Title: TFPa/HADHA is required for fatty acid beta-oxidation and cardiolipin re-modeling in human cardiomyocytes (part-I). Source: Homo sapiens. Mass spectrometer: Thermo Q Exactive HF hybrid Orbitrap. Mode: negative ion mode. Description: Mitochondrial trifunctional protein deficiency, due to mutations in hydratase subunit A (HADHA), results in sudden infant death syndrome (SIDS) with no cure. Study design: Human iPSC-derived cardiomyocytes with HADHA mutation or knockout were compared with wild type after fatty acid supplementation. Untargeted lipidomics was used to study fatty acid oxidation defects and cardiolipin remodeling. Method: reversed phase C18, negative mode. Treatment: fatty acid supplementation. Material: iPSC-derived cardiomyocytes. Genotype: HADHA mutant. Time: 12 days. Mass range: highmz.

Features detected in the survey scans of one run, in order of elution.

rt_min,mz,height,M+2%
5.15,1652.188,1.8e5,-
5.15,1552.131,1.6e5,-
5.15,1630.139,1.5e5,-
5.15,1554.087,8.8e4,-
5.15,1702.196,3.2e4,-
5.15,1902.297,2.5e4,66
5.15,1671.162,2.3e4,-
5.15,1921.309,2.2e4,-
5.15,1647.179,1.3e5,-
5.15,1251.795,7.6e4,38
5.15,1663.194,6.8e4,-
5.16,1654.199,9.2e4,-
5.16,1648.161,1.6e5,-
5.16,1646.176,1.3e5,-
5.16,1667.196,2.8e4,-
5.16,1729.189,2.4e4,-
5.17,1606.137,1.9e5,-
5.17,1649.161,1.2e5,-
5.17,1639.182,1.1e5,32
5.17,1664.190,1.1e5,46
5.17,1294.030,3.5e4,-
5.17,1671.141,2.5e4,-
5.17,1678.203,1.3e5,57
5.17,1542.130,5.3e4,-
5.17,1655.175,4.2e4,-
5.18,1670.142,2.6e4,-
5.18,1618.184,1.2e5,-
5.18,1585.147,1.2e5,-
5.18,1592.171,7.2e4,-
5.18,1615.163,3.8e4,-
5.18,1704.190,3.1e4,-
5.18,1594.183,1.7e5,-
5.18,1559.130,1.7e5,-
5.18,1568.168,1.3e5,-
5.18,1554.137,5.6e4,-
5.18,1528.131,2.2e4,-
5.19,1595.188,1.6e5,-
5.19,1569.171,1.2e5,-
5.19,1555.143,5.1e4,-
5.19,1706.172,2.5e4,-
